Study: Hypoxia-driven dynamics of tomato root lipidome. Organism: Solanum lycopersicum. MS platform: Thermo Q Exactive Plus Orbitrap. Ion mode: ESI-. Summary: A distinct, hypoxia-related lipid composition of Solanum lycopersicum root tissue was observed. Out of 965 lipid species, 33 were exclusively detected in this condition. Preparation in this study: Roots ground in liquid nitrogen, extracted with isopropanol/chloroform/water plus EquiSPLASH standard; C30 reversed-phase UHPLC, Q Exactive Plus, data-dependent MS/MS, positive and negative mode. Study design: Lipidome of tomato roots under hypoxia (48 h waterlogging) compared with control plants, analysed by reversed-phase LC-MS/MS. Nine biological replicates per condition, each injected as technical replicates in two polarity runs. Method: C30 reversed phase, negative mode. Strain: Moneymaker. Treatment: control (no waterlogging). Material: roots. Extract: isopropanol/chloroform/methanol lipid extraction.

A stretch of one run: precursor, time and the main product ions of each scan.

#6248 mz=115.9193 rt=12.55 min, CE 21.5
99.9243 <110>
115.9193 <999>

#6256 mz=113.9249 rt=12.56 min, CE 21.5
68.9942 <999>
69.9976 <976>
97.9298 <80>
113.9249 <931>

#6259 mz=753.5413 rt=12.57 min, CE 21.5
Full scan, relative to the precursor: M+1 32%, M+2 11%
78.9573 <77>
152.9949 <87>
218.9812 <70>
241.2168 <186>
288.2927 <95>
377.2099 <571>
395.2194 <158>
424.2849 <147>
666.5106 <999>
753.5386 <367>

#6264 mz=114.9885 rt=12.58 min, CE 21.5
68.9943 <360>
71.0311 <140>
71.0348 <71>
97.9298 <143>
99.9243 <999>
114.9884 <69>

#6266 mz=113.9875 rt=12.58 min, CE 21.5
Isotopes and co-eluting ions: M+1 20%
68.9942 <999>
69.9976 <843>
97.9299 <106>
113.9877 <201>

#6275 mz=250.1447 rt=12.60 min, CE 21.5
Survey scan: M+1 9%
70.9726 <132>
70.9769 <70>
110.8938 <34>
134.9864 <58>
175.1901 <44>
187.0909 <33>
224.8483 <34>
250.1447 <999>

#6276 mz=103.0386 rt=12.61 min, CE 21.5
57.0331 <999>
58.9992 <127>
59.0488 <236>
100.9245 <336>
103.0386 <448>

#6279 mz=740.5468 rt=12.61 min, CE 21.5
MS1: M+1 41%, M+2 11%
152.9947 <51>
241.2171 <195>
288.2927 <492>
377.2103 <35>
451.2468 <22>
469.2573 <28>
740.5471 <999>

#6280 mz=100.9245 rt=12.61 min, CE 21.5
59.0126 <22>
71.0268 <18>
71.0295 <42>
71.0334 <60>
83.9295 <26>
100.9245 <999>

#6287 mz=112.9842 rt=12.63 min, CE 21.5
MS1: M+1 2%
68.9942 <999>
112.9842 <95>

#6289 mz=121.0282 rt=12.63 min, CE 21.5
70.3575 <254>
110.1079 <39>
121.0282 <999>

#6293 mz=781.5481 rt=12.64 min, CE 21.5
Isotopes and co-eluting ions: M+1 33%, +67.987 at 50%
71.0297 <85>
71.0336 <117>
269.2488 <170>
277.2167 <184>
278.2195 <85>
279.2323 <66>
295.2641 <156>
296.2685 <102>
511.2874 <71>
781.5494 <999>

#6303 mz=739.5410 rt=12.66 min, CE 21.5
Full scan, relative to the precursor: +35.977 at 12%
152.9946 <86>
241.2172 <280>
279.2331 <222>
280.2364 <168>
287.2864 <454>
288.2925 <281>
377.2093 <43>
451.2465 <37>
469.2552 <44>
739.5391 <999>

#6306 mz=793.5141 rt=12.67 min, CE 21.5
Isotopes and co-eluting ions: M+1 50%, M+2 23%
79.9968 <15>
222.9231 <14>
388.9135 <15>
655.4669 <16>
793.5151 <999>

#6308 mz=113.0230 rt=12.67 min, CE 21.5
68.9942 <999>

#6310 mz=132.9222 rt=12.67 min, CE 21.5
100.9322 <62>
115.9193 <999>
116.9194 <61>
132.9221 <213>

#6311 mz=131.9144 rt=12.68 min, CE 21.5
99.9243 <101>
100.9322 <53>
115.9193 <999>

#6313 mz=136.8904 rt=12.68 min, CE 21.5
69.0738 <28>
71.0249 <25>
71.0304 <99>
71.0339 <45>
93.0331 <131>
93.0443 <90>
136.8905 <999>

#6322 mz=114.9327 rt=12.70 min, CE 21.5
68.9943 <316>
97.9299 <107>
99.9243 <793>
114.9327 <999>

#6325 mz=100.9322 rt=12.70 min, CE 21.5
52.0468 <7>
93.9764 <6>
100.9321 <999>

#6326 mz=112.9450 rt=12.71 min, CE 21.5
68.9942 <999>

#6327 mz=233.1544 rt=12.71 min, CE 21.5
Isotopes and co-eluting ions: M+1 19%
50.5498 <26>
52.9037 <25>
54.7262 <30>
59.4115 <26>
70.7218 <149>
108.2754 <23>
127.6872 <23>
157.3731 <28>
188.9413 <59>
233.1543 <999>

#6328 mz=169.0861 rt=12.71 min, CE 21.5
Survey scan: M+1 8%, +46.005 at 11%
53.0342 <60>
71.0488 <87>
125.0595 <71>
125.0959 <999>
169.0864 <378>

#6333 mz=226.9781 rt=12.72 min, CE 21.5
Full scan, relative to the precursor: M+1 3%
68.9943 <95>
112.9842 <999>

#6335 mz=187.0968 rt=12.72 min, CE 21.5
54.9559 <48>
80.0684 <53>
125.0958 <468>
138.1322 <47>
142.8969 <74>
143.8981 <109>
151.8464 <62>
158.8920 <143>
159.8925 <245>
187.0969 <999>

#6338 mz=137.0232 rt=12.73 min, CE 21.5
71.0274 <584>
71.0314 <572>
93.0333 <999>
93.0445 <400>
103.9333 <205>
118.9830 <205>
121.9100 <202>
137.0232 <925>

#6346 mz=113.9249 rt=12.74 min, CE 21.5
68.9942 <911>
69.9976 <830>
97.9300 <110>
113.9249 <999>

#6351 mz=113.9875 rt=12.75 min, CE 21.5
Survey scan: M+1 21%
68.9942 <995>
69.9976 <999>
97.9298 <101>
113.9876 <162>

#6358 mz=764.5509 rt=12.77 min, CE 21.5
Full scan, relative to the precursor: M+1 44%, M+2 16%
241.2172 <661>
255.2332 <292>
277.2173 <253>
307.2644 <82>
704.5237 <999>

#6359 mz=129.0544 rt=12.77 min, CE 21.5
71.0281 <999>
71.0319 <417>
71.9496 <216>
82.1078 <213>
129.0549 <305>

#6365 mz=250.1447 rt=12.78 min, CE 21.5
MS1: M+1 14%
71.0311 <183>
134.9864 <54>
161.0570 <44>
250.1447 <999>

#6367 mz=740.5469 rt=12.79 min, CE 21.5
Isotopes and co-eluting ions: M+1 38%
152.9942 <51>
205.9523 <21>
218.9358 <49>
241.2173 <159>
288.2925 <450>
299.7000 <25>
350.0361 <23>
377.2097 <50>
690.9846 <23>
740.5468 <999>

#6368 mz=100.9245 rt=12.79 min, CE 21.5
57.0331 <54>
71.0311 <257>
100.9246 <999>

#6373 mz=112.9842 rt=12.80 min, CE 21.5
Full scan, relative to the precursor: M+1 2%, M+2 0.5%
68.9942 <999>
112.9842 <95>

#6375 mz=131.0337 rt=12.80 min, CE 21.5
70.9101 <224>
71.0303 <860>
87.0437 <904>
88.8688 <258>
99.9244 <557>
113.9249 <999>
131.0337 <305>

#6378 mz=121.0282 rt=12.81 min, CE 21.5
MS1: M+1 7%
71.0283 <184>
71.0323 <125>
90.8753 <55>
121.0282 <999>

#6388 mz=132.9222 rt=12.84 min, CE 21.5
100.9321 <42>
115.9193 <999>
116.9197 <51>
132.9220 <197>

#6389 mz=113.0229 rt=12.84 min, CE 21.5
68.9942 <999>

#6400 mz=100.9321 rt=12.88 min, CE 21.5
70.0251 <96>
70.0294 <77>
100.9321 <999>

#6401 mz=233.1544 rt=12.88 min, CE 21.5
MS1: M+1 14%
71.0314 <73>
97.8723 <22>
105.1190 <19>
233.1543 <999>

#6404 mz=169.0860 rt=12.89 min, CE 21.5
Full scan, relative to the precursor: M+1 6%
55.0001 <64>
71.0308 <287>
71.0486 <103>
125.0957 <999>
156.0732 <74>
169.0867 <447>

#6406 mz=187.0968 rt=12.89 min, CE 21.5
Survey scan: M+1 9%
65.9526 <41>
97.9294 <53>
125.0957 <430>
138.0439 <43>
142.8967 <54>
158.8915 <117>
159.8925 <90>
187.0968 <999>

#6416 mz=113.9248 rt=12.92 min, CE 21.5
68.9942 <999>
69.9975 <957>
71.0277 <191>
71.0319 <115>
72.0099 <61>
73.0752 <53>
81.8824 <59>
97.9299 <68>
113.9247 <640>

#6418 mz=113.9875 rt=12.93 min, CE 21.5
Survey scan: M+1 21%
68.9383 <67>
68.9942 <999>
69.9975 <949>
79.9230 <59>
97.9298 <73>
113.9875 <238>

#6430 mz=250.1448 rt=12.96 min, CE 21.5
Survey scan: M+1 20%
69.8946 <172>
69.8993 <215>
69.9025 <48>
71.0343 <43>
102.0421 <40>
143.9429 <36>
250.1448 <999>

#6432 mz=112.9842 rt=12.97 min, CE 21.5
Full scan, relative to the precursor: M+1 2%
68.9942 <999>
112.9842 <96>

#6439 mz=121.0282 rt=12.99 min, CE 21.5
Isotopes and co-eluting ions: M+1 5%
71.0289 <259>
71.0322 <54>
76.0948 <54>
79.1148 <50>
121.0281 <999>

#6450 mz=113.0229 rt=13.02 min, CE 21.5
68.9942 <999>

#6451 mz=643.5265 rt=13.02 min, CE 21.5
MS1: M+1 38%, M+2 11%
68.9941 <100>
71.0285 <42>
71.0328 <97>
112.9842 <999>

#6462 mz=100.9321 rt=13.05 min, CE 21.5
51.9770 <28>
70.0261 <215>
70.0302 <67>
100.9322 <999>

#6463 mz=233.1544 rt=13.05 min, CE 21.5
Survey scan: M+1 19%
99.8995 <21>
218.9867 <42>
219.0064 <37>
233.1543 <999>

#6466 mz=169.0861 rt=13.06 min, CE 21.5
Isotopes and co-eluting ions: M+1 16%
57.0551 <65>
125.0594 <82>
125.0958 <999>
169.0854 <367>

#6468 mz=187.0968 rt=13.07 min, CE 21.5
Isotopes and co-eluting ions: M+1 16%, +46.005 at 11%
57.8991 <47>
73.8859 <44>
82.0251 <41>
125.0959 <423>
159.8925 <91>
187.0968 <999>

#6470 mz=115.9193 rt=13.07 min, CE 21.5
97.9291 <5>
99.9243 <104>
115.9193 <999>

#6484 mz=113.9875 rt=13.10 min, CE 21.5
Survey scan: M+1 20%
66.0860 <44>
68.9942 <999>
69.9976 <771>
83.0620 <48>
97.9300 <82>
113.9876 <213>

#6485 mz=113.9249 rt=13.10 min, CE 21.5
68.9943 <999>
69.9976 <889>
97.9296 <74>
113.9249 <836>

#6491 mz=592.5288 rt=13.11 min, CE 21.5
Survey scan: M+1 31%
61.9868 <999>
71.0312 <184>
146.1163 <45>
188.2264 <45>
205.1167 <47>
395.3889 <92>
470.9538 <50>

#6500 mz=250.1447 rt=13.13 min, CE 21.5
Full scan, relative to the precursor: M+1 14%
69.8977 <434>
204.1227 <41>
227.1812 <38>
250.1448 <999>

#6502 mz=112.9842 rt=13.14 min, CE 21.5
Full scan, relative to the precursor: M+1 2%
68.9942 <999>
112.9842 <105>

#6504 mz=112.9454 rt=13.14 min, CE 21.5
68.9942 <999>

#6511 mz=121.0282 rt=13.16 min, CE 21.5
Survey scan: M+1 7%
56.3140 <40>
63.8516 <41>
68.6752 <46>
70.6114 <283>
85.8148 <42>
121.0281 <999>

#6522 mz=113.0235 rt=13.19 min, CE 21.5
68.9942 <999>

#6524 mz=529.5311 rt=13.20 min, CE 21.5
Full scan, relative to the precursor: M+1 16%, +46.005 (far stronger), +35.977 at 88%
71.0309 <29>
240.2333 <43>
241.2170 <33>
244.2661 <40>
266.2490 <115>
270.2823 <53>
282.2430 <29>
497.5085 <29>
499.5242 <48>
529.5330 <999>

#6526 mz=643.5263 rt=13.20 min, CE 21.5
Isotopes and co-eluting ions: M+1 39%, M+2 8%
68.9942 <128>
112.9842 <999>

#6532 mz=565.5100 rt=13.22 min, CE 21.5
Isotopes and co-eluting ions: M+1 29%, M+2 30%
191.1678 <882>
225.0974 <743>
276.7249 <999>
510.7386 <874>

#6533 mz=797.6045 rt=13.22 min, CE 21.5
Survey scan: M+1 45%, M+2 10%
71.0321 <127>
81.9556 <50>
241.2173 <278>
255.2331 <53>
288.2926 <641>
737.5830 <999>

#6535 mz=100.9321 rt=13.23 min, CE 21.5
99.9243 <352>
100.8894 <19>
100.9245 <420>
100.9321 <999>

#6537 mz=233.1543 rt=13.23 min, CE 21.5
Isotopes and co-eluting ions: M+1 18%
50.9054 <18>
85.1088 <20>
180.9222 <23>
219.2080 <25>
219.2270 <44>
233.1543 <999>

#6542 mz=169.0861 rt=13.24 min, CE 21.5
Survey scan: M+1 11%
68.9290 <60>
71.0489 <119>
125.0960 <999>
169.0858 <354>

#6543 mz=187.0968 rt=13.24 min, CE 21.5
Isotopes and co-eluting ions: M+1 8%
67.0956 <61>
71.0217 <118>
71.0260 <203>
125.0959 <529>
142.8972 <79>
143.8982 <66>
158.8919 <61>
159.8922 <92>
187.0970 <999>

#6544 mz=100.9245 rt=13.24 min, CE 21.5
71.0282 <84>
71.0320 <148>
73.0355 <45>
90.0073 <46>
100.9245 <999>

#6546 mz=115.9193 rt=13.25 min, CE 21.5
99.9243 <104>
115.9193 <999>

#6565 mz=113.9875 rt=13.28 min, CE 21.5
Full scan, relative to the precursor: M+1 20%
68.9942 <999>
69.9976 <840>
97.9296 <46>
113.9876 <170>

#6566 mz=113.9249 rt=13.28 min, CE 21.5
59.0486 <46>
68.9943 <999>
69.9976 <909>
97.9300 <83>
113.9249 <684>

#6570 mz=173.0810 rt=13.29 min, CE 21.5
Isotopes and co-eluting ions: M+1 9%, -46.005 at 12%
71.0279 <85>
71.0318 <360>
100.1137 <87>
111.0801 <457>
115.9198 <111>
116.9274 <173>
173.0809 <999>

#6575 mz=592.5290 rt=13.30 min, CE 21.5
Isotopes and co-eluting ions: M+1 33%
61.9868 <999>
71.0329 <218>
81.9915 <45>
168.2118 <53>

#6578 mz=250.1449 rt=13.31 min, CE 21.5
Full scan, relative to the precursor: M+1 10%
54.2158 <43>
97.2682 <116>
113.7628 <45>
207.5023 <42>
219.1965 <92>
250.1447 <999>

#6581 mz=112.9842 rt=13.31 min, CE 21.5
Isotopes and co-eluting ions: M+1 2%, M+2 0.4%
68.9942 <999>
112.9842 <97>

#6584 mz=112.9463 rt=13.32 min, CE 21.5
68.9942 <999>

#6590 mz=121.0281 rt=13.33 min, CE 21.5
69.0837 <43>
71.0281 <143>
71.0323 <102>
94.0284 <42>
121.0281 <999>

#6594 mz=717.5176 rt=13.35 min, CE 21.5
255.2326 <330>
256.2359 <303>
257.2386 <167>
279.2331 <680>
280.2365 <983>
281.2397 <533>
282.2422 <245>
391.2249 <247>
671.4700 <354>
717.5174 <999>

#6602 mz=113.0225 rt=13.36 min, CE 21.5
68.9942 <999>

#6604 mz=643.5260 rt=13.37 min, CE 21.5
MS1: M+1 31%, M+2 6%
68.9943 <143>
112.9842 <999>

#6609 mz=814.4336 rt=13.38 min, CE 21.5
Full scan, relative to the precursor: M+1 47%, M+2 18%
141.9589 <60>
196.8947 <41>
218.9455 <65>
516.1700 <40>
637.9456 <42>
671.4611 <44>
712.4908 <52>
754.3873 <260>
796.4182 <61>
814.4324 <999>

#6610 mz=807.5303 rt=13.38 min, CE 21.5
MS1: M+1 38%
65.0699 <25>
71.0325 <107>
99.0599 <23>
807.5309 <999>

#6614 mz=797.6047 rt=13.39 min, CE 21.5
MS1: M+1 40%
81.9561 <58>
241.2170 <209>
288.2927 <617>
466.2904 <55>
737.5835 <999>

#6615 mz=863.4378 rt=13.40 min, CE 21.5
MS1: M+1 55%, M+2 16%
229.0754 <87>
387.2546 <88>
452.2851 <84>
481.8153 <94>
511.2098 <290>
527.2079 <148>
535.2104 <157>
555.2009 <999>
579.2007 <543>
771.4260 <728>

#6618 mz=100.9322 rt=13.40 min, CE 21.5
56.0248 <16>
100.9321 <999>

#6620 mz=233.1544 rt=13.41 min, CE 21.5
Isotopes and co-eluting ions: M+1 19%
71.0305 <98>
71.0343 <49>
188.9412 <31>
233.1544 <999>

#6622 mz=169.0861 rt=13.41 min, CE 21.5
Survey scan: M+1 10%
61.0415 <64>
68.9536 <71>
125.0958 <999>
154.9736 <73>
169.0855 <351>

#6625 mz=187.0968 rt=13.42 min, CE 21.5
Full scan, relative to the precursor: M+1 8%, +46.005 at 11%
71.0255 <48>
71.0277 <84>
71.0312 <218>
125.0960 <474>
142.8965 <100>
143.8979 <99>
158.8915 <155>
159.8935 <155>
187.0968 <999>

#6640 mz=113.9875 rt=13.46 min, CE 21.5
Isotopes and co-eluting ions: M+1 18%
68.9942 <941>
69.9976 <999>
97.9298 <148>
113.9875 <143>

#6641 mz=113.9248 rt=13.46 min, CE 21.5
68.9942 <759>
69.9976 <727>
97.9298 <101>
113.9248 <999>

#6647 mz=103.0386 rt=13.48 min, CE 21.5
57.0331 <999>
59.0487 <301>
103.0387 <384>

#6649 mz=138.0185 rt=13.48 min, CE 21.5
71.0248 <90>
71.0265 <95>
71.0305 <236>
138.0185 <999>

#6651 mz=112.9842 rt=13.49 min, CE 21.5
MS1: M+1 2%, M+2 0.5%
68.9942 <999>
112.9842 <100>

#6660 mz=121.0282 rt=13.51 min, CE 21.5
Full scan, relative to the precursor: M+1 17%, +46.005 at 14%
53.0653 <46>
58.2056 <44>
59.1350 <52>
66.6802 <52>
70.6106 <307>
71.6605 <48>
94.0283 <49>
98.5916 <57>
108.1782 <45>
121.0281 <999>

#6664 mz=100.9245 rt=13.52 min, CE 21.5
69.9009 <757>
100.9246 <999>

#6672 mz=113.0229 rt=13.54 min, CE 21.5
68.9942 <999>

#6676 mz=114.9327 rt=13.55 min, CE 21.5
59.0125 <66>
68.9942 <314>
71.0177 <63>
71.0263 <210>
71.0303 <197>
94.1225 <64>
97.9296 <113>
99.9243 <751>
114.9327 <999>
